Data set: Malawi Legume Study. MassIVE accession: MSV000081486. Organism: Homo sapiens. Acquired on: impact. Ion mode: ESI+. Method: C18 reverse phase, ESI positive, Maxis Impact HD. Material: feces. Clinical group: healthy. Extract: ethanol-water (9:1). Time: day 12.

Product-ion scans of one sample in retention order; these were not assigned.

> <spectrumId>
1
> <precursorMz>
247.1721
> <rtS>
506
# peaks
107.9694   8
120.0793   4
124.0584   7
124.0883   100
125.0924   5
138.0807   4
165.1157   10
189.1220   5
190.1005   11
206.1383   5
$$$$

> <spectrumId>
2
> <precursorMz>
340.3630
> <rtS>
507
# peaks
80.9525   5
131.0877   4
132.0849   6
176.0431   4
205.1063   4
211.0973   6
215.1111   5
216.9252   5
338.1158   20
340.3631   100
$$$$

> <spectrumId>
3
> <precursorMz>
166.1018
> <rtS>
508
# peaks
89.0594   4
107.0583   4
124.0884   100
125.0825   13
126.0568   5
127.0475   4
138.1016   4
148.0881   10
149.0701   4
166.1002   91
$$$$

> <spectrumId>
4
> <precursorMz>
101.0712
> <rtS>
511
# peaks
83.0846   5
101.0708   100
$$$$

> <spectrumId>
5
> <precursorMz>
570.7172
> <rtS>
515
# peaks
81.0297   9
117.0904   11
175.1302   7
233.1726   9
300.0998   8
341.1791   7
511.4063   8
568.3518   9
568.5764   22
570.7231   100
$$$$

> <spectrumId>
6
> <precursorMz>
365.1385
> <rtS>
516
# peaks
158.9672   4
184.8866   8
207.0933   5
220.0654   4
256.1880   5
287.1295   5
329.2719   4
363.1734   5
363.2531   4
365.1383   100
$$$$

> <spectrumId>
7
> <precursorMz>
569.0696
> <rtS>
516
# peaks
80.9523   33
81.0309   74
126.0081   29
215.1478   100
244.1611   30
247.8266   32
256.2655   32
273.1862   29
302.7117   45
383.9224   35
$$$$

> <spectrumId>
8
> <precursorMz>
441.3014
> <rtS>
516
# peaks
125.1345   12
137.0600   20
177.0115   12
184.8884   29
366.3712   14
402.3005   12
424.4121   11
426.4546   13
439.2367   15
441.3041   100
$$$$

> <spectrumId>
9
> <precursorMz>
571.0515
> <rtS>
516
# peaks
117.0944   9
169.0299   6
186.1237   6
200.9485   5
233.1782   6
244.1628   9
247.8284   7
568.5620   9
569.4140   6
571.0548   100
$$$$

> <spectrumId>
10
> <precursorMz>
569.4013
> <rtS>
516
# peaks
101.0769   51
118.0989   73
121.1036   41
184.8937   42
215.1440   100
244.1687   60
282.2863   42
291.2144   40
337.1095   45
550.7856   46
$$$$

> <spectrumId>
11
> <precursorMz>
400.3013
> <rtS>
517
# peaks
184.8857   70
302.8344   97
314.2326   76
325.9813   73
342.1784   100
345.3161   82
379.0089   76
382.2440   79
398.3171   82
398.3491   70
$$$$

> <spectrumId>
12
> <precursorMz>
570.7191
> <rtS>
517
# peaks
81.0310   10
87.0445   7
115.0758   7
117.0913   10
186.1246   14
273.1963   6
282.2800   5
337.1045   7
568.5587   12
570.7178   100
$$$$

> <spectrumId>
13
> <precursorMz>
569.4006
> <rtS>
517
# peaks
81.0327   64
101.0711   76
175.1317   40
186.1240   100
194.1282   42
200.9508   47
215.1455   65
267.1765   62
274.1890   49
554.7835   42
$$$$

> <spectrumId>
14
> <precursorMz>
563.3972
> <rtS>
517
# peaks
117.0929   20
177.0561   31
184.8891   25
215.1385   16
226.9503   16
282.2753   25
310.3123   34
560.3814   16
560.5304   18
561.3229   100
$$$$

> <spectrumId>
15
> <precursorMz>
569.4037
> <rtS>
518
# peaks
87.0413   31
117.0886   65
158.1318   29
186.1247   35
233.1738   89
244.1664   100
247.8349   39
248.1670   31
273.1864   54
425.8282   30
$$$$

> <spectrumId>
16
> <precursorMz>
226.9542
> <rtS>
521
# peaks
90.9765   100
110.0617   11
119.9762   8
125.0703   8
158.9667   32
161.9719   8
163.1489   7
166.0593   8
184.2045   9
213.1035   8
$$$$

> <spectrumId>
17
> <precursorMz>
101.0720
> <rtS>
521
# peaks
83.0852   15
101.0714   100
$$$$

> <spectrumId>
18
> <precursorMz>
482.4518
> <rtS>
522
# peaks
190.9069   8
264.2704   100
265.2675   19
282.2801   14
442.3199   12
464.4435   93
465.3787   12
465.4446   8
480.2836   8
480.5167   9
$$$$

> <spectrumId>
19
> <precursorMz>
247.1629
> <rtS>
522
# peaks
124.0873   100
125.0924   9
148.0865   17
163.0766   6
165.1127   5
179.1340   7
190.0910   6
205.1409   6
206.1371   14
214.8771   5
$$$$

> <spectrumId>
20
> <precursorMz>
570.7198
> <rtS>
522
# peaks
117.0933   8
147.1189   7
234.0315   6
300.2877   8
302.2090   8
310.8361   8
390.9962   8
429.2843   7
567.3682   7
570.7192   100
$$$$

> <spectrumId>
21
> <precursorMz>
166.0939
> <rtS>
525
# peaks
83.0586   4
84.0470   3
107.0610   4
124.0864   100
125.0708   9
125.0884   9
125.1064   3
148.0891   7
149.0824   3
166.0977   100
$$$$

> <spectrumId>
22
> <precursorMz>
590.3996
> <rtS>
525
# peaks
81.0315   13
117.0891   6
175.1302   6
184.8883   6
305.8730   6
576.5712   6
587.5487   100
588.5536   37
588.8958   6
590.3995   59
$$$$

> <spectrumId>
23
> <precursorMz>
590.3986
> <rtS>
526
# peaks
117.0913   14
175.1331   16
186.1265   18
248.1680   7
273.1899   10
337.1074   7
587.5505   100
588.5495   61
588.8900   7
590.3995   89
$$$$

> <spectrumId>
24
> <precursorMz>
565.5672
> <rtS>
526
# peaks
281.2950   26
282.2803   94
283.2891   23
284.8149   13
299.3071   13
310.3133   59
311.3117   31
327.3333   19
563.3820   35
565.5607   100
$$$$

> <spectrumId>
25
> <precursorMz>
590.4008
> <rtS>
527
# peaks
81.0294   18
117.0905   14
215.1471   14
233.1756   6
273.1902   6
576.5793   8
587.5517   100
588.4125   8
588.5520   52
590.4016   88
$$$$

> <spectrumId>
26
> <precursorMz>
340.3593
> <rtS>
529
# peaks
86.0599   10
88.0775   8
142.1204   8
212.0323   7
228.2377   7
259.2029   7
338.1075   38
338.1486   11
338.2938   7
340.3597   100
$$$$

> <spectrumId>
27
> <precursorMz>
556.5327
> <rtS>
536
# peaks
184.8927   29
266.2865   33
284.3025   39
307.2055   28
538.5157   55
553.3473   59
553.8540   39
554.3739   40
554.4187   84
556.5361   100
$$$$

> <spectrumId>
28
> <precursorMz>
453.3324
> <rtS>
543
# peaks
90.9767   12
155.1366   9
176.0363   14
187.0388   44
188.0409   9
216.9188   16
218.9286   10
337.1548   9
451.2666   23
453.3341   100
$$$$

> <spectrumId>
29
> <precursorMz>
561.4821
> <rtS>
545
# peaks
262.2529   14
264.2704   9
282.2796   12
542.4993   22
543.4897   8
559.3175   9
559.3827   39
559.4641   9
559.5167   47
561.4808   100
$$$$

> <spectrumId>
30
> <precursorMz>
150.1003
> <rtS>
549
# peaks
80.9518   13
92.0468   8
106.0648   9
108.8993   6
117.0583   8
150.1033   100
$$$$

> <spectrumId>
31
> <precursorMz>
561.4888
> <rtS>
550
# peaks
310.3068   3
325.2034   3
515.3162   3
525.3938   7
558.4973   3
559.3217   5
559.3779   21
559.5150   7
559.8636   4
561.4850   100
$$$$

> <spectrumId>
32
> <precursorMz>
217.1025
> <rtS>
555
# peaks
80.9476   22
90.9756   10
151.9377   7
158.0705   10
161.1008   8
163.1110   8
175.1264   6
177.1080   7
199.1256   6
217.1045   100
$$$$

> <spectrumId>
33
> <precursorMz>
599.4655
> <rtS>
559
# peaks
133.0861   7
158.9624   10
226.9488   6
252.1190   5
311.2973   6
317.2063   15
318.2242   8
596.4370   8
597.3219   7
599.4642   100
$$$$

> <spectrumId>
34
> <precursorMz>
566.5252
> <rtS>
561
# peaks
264.2686   35
265.2701   28
282.2808   18
283.2686   38
311.2987   29
312.2984   16
545.5104   38
563.3315   13
563.4931   100
564.4913   23
$$$$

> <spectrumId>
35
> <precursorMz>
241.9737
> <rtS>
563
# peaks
87.9751   61
136.1122   50
160.0798   100
170.0713   81
203.1415   50
215.1402   94
$$$$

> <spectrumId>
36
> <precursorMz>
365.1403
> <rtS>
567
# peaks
158.9640   9
226.9611   3
235.0982   3
240.1348   3
261.1818   2
295.1226   3
305.2155   2
363.1800   7
363.2764   3
365.1354   100
$$$$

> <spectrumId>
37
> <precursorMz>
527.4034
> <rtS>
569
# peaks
87.0468   8
162.9062   11
245.1490   16
250.2523   20
264.2656   10
327.2303   46
488.4837   8
506.4920   21
507.4868   17
527.4075   100
$$$$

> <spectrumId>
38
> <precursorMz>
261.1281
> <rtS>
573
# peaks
90.9750   18
91.9794   8
126.0277   23
152.0714   7
157.1052   7
158.9623   11
190.1386   7
207.0825   7
213.9771   10
261.1318   100
$$$$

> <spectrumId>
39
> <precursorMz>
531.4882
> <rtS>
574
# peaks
90.9737   5
113.0996   3
277.1406   3
319.2245   4
459.3430   4
477.3302   3
529.2698   5
529.3721   7
529.5533   4
531.4875   100
$$$$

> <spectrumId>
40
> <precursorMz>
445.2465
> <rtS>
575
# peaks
129.9905   19
137.0601   16
175.9542   21
295.1785   21
361.1503   19
399.2449   39
442.3643   17
443.2281   41
443.2971   45
443.3358   100
$$$$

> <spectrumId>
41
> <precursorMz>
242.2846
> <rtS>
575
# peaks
90.9778   4
119.0855   6
126.0265   11
166.0628   6
172.0771   5
185.2120   7
195.9670   5
201.1141   5
203.1130   8
242.2828   100
$$$$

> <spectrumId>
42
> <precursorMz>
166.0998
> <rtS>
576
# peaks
83.0583   2
107.0596   6
124.0879   86
125.0755   7
148.0690   2
148.0881   8
166.0973   100
$$$$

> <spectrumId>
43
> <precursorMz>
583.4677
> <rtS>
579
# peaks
195.9673   25
303.2298   12
331.2593   12
333.2814   10
399.9226   13
545.5049   11
563.5242   15
581.2902   22
581.3747   13
583.4660   100
$$$$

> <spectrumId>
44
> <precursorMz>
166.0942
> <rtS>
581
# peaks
84.0452   2
107.0623   4
124.0871   100
125.0716   3
125.0884   6
148.0880   7
166.0981   94
$$$$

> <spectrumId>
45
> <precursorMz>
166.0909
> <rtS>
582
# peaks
84.0473   6
84.0660   3
94.9209   2
107.0576   2
124.0865   100
125.0843   7
139.1161   2
148.0884   7
149.0821   4
$$$$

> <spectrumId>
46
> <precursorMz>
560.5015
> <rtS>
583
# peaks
97.1026   6
111.1161   5
158.9681   5
184.0700   4
211.1847   6
245.2111   4
263.2386   8
515.3263   8
558.4086   4
560.5001   100
$$$$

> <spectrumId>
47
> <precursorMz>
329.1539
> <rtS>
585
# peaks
87.9775   14
139.0746   9
149.0643   18
158.9631   13
180.9069   11
181.0866   12
211.1349   10
283.1520   18
310.3208   11
329.1566   100
$$$$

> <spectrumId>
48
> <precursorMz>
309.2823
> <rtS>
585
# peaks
90.9751   34
145.1072   42
151.0741   39
175.0984   42
191.1766   41
193.0878   42
195.9636   36
221.1136   37
237.1061   100
307.1531   97
$$$$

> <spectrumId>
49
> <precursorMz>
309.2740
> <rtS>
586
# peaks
153.0516   81
162.9945   70
167.1027   76
213.9740   100
251.1258   100
263.2497   89
269.1350   73
283.1417   70
307.0729   81
307.1933   89
$$$$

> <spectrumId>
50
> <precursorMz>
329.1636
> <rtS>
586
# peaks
90.9767   100
105.0341   43
148.0832   25
165.1151   41
190.9045   25
191.0144   32
207.1291   46
213.9810   35
327.1453   28
327.2073   25
$$$$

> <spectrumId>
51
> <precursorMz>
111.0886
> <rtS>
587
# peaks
83.0585   6
111.0911   100
$$$$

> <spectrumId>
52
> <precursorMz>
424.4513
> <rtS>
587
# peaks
90.9746   9
180.9933   9
190.8981   8
201.2082   8
246.1894   7
256.2692   10
305.1740   9
337.1988   8
349.2033   9
424.4533   100
$$$$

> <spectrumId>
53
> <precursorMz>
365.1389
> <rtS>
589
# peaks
90.9768   17
95.0805   4
158.9647   8
226.9473   11
243.0831   4
320.2237   4
363.1340   3
363.1785   8
363.2247   3
365.1361   100
$$$$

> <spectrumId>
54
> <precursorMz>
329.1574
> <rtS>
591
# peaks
90.9758   25
158.9669   19
182.0941   4
197.0797   4
207.1283   10
255.1276   7
283.1485   5
291.1571   4
292.1515   4
329.1588   100
$$$$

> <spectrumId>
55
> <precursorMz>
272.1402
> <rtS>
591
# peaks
135.0024   27
135.0936   15
148.0881   39
150.0741   17
199.0756   15
230.1116   25
230.1405   100
231.1389   38
270.2805   64
270.3238   24
$$$$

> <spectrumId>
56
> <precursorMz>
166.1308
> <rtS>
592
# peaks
84.0460   4
84.0778   2
107.0618   4
124.0870   100
125.0710   7
148.0890   14
148.1199   2
149.0920   3
151.1107   2
166.1345   13
$$$$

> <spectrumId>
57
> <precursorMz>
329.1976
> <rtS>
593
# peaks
90.9773   100
123.0396   23
124.0893   40
137.0572   40
149.0618   49
183.0665   50
207.1245   27
239.0912   30
283.1555   51
301.1917   29
$$$$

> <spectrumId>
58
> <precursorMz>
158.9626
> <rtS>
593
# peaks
90.9776   100
108.9884   5
131.0583   8
$$$$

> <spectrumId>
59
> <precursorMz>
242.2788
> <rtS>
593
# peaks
85.1009   51
107.9484   34
175.1047   100
196.1176   70
197.1119   57
202.0005   36
203.1230   36
213.9751   60
225.1046   36
227.1106   51
$$$$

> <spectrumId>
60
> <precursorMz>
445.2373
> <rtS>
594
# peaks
164.0742   5
183.0653   5
287.1025   5
313.1664   7
341.1951   6
399.2599   7
443.2371   14
443.2944   15
443.3362   44
445.2362   100
$$$$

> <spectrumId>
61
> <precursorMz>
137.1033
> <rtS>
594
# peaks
83.0596   85
97.0634   81
123.0821   100
$$$$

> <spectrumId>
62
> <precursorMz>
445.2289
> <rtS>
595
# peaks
137.0585   7
209.1174   8
259.0320   11
314.1285   7
345.1855   9
389.1750   14
399.2314   11
443.2265   35
443.2651   24
443.3326   100
$$$$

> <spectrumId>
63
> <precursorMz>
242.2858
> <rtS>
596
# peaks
90.9761   6
107.9637   5
140.0746   6
184.1125   7
186.0602   6
195.9668   5
202.1100   6
210.1390   5
223.1095   5
242.2826   100
$$$$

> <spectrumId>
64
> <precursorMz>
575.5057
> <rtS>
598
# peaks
81.0721   9
147.0184   10
193.1275   10
258.1380   8
329.1645   9
333.2849   14
449.2642   11
573.3681   28
573.4428   14
575.5040   100
$$$$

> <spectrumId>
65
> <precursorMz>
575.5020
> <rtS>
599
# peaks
108.0868   5
111.0802   5
249.1424   6
313.1397   5
337.1091   5
369.0087   5
459.2975   5
572.5344   6
573.3666   27
575.5037   100
$$$$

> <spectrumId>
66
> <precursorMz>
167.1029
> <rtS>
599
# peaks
107.0596   3
110.0424   3
123.0523   2
124.0870   100
125.0692   9
125.0886   14
126.1049   3
149.0746   4
150.0696   4
167.0996   14
$$$$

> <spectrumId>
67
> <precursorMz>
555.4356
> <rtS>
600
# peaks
87.0489   10
190.0201   5
273.1812   47
301.2097   11
327.2274   46
328.2269   11
553.2922   7
553.3448   15
553.8468   10
555.4396   100
$$$$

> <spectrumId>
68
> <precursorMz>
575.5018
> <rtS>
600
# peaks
101.0740   10
164.0862   8
307.1543   7
411.2902   7
478.8250   6
573.3046   9
573.3526   12
573.4053   16
573.4877   13
575.5016   100
$$$$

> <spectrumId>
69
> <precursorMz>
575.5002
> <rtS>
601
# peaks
101.0591   4
200.1250   4
333.2788   4
347.3004   6
387.1580   4
459.2299   4
499.5686   3
573.2766   8
573.3589   10
575.5054   100
$$$$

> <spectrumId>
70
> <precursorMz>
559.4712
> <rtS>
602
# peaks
274.1862   6
275.1953   6
328.2313   12
353.1949   6
369.2350   6
556.4388   36
557.2980   7
557.4571   12
557.5057   15
559.4689   100
$$$$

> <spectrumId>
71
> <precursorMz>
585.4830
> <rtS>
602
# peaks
117.1439   9
211.1365   11
327.2239   12
582.3726   30
582.4543   18
582.8242   8
583.3113   15
583.3879   9
583.5427   10
585.4868   100
$$$$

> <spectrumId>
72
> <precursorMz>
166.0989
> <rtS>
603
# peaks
84.0464   2
107.0605   4
109.0369   3
124.0870   88
125.0751   8
126.0983   2
138.1042   2
148.0885   5
150.0625   3
166.0985   100
$$$$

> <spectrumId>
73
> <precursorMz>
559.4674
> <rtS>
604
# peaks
87.0441   38
226.9567   36
263.2367   25
493.2637   24
517.4307   26
556.4344   23
557.3770   30
557.4256   26
557.5015   28
559.4716   100
$$$$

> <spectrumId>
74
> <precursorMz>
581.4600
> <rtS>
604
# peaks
87.0460   42
263.2344   48
265.2545   60
281.2471   43
297.2777   81
299.1989   38
301.2084   100
311.2910   38
325.2176   42
326.2154   52
$$$$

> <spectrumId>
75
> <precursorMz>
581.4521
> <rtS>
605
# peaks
87.0451   14
175.1570   12
263.2326   10
265.2521   18
298.3018   11
301.2094   13
311.2897   16
325.2126   18
579.2562   11
581.4498   100
$$$$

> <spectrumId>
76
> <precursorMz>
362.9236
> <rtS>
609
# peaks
88.9713   18
90.9757   78
156.9408   15
158.9631   69
159.9711   21
203.0988   23
226.9514   100
361.1276   40
361.1449   42
361.3631   19
$$$$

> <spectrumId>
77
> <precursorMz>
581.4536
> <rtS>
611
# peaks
111.1142   7
226.9514   7
263.9624   8
301.2117   36
302.2141   7
305.2547   6
325.2101   46
326.2108   12
578.6689   8
581.4468   100
$$$$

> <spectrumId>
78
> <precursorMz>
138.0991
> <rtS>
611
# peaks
95.0564   6
96.0812   5
98.0624   5
122.0773   8
138.1013   100
$$$$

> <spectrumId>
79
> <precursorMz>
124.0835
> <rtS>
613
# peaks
83.0597   2
124.0873   100
$$$$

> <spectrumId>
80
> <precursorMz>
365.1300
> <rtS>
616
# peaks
90.9763   55
147.0193   20
158.9644   46
160.0337   11
162.9912   13
226.9509   100
253.0420   13
267.1203   22
305.1758   19
363.2551   16
$$$$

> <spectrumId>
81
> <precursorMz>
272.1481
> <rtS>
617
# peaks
148.0859   36
187.0507   9
190.1155   14
210.1284   12
230.1428   57
231.1237   18
232.1232   20
270.2843   22
270.3192   15
272.1478   100
$$$$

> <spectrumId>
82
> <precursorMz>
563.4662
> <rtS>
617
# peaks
121.0612   7
226.9545   8
529.2324   9
560.3324   12
560.3925   28
560.5200   33
560.8566   10
561.3242   100
561.5106   8
563.4650   19
$$$$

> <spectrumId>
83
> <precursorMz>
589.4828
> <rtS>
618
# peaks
124.0872   15
177.9449   9
226.9574   9
312.1920   10
318.9966   11
383.1558   11
587.3223   11
587.4996   83
587.5463   100
589.4742   32
$$$$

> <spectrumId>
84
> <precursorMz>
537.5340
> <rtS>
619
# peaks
187.1253   12
190.0193   10
195.9743   12
282.2805   100
283.2854   17
299.3078   22
300.3080   18
311.2985   20
535.2933   20
537.5408   72
$$$$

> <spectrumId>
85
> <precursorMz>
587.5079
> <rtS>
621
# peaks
90.9758   4
157.0204   4
226.9504   5
503.3290   4
583.8929   6
585.3693   5
585.4222   6
585.4608   5
585.4973   7
587.5052   100
$$$$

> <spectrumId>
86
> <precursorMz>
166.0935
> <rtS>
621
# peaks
84.0462   2
85.0472   2
119.8942   2
124.0870   100
125.0697   10
125.1103   2
148.0919   7
149.0891   4
150.0920   2
151.0101   3
$$$$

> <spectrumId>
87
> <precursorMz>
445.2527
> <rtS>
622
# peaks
179.0658   8
197.0802   12
211.0863   8
215.1236   9
371.1542   7
389.1715   13
399.2353   25
443.2189   23
443.2612   17
443.3343   100
$$$$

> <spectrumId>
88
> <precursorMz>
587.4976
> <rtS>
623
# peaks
101.0692   6
153.0866   3
158.9637   3
244.7941   3
248.9800   3
450.3011   3
506.1609   3
569.4001   3
585.2828   6
587.5025   100
$$$$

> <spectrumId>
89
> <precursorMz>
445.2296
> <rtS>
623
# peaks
113.0648   11
309.1411   8
343.1695   7
389.1811   10
390.1678   8
399.2379   23
400.2444   7
443.1829   10
443.2284   9
443.3349   100
$$$$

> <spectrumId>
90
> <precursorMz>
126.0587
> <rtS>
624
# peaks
83.0611   100
84.0450   82
84.0643   71
84.0810   96
$$$$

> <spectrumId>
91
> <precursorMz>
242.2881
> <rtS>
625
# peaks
85.1020   6
90.9761   6
107.9663   12
175.0607   5
187.1225   4
188.0790   6
196.0762   4
224.0466   5
226.1126   6
242.2857   100
$$$$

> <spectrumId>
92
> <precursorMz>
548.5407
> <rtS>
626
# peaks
236.2404   26
264.2683   100
265.2696   32
282.2764   42
298.3493   48
530.5320   25
545.5782   29
546.3373   30
546.4075   29
548.5362   85
$$$$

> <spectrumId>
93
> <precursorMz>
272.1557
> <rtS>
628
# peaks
134.9986   10
148.0845   7
149.0703   9
188.1015   10
189.1192   9
230.1394   78
231.1159   17
231.1473   9
270.2748   21
272.1523   100
$$$$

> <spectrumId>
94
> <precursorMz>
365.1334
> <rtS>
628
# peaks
90.9773   12
95.0876   3
99.0423   2
158.9396   2
158.9642   15
226.9495   13
295.0598   3
307.1615   3
363.1711   5
365.1374   100
$$$$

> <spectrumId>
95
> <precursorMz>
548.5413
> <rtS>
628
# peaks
152.0079   58
235.1284   65
254.2479   54
264.2698   89
387.0063   67
411.9934   56
527.7628   54
528.0279   54
545.3671   100
548.5468   65
$$$$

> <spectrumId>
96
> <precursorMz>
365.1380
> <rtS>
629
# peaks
90.9781   9
158.9642   17
213.9827   3
221.1186   3
226.9503   19
231.0654   4
309.1608   2
363.1805   2
363.2157   11
365.1353   100
$$$$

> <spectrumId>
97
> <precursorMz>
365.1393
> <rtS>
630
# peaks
90.9783   13
157.1036   2
158.9647   4
191.0141   2
191.0759   2
226.9527   12
227.9557   2
363.1472   3
363.1842   3
365.1375   100
$$$$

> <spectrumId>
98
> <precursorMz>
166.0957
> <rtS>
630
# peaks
82.0657   3
84.0346   3
84.0558   2
85.0462   2
124.0871   100
125.0866   9
147.0938   2
148.0899   7
166.0974   96
$$$$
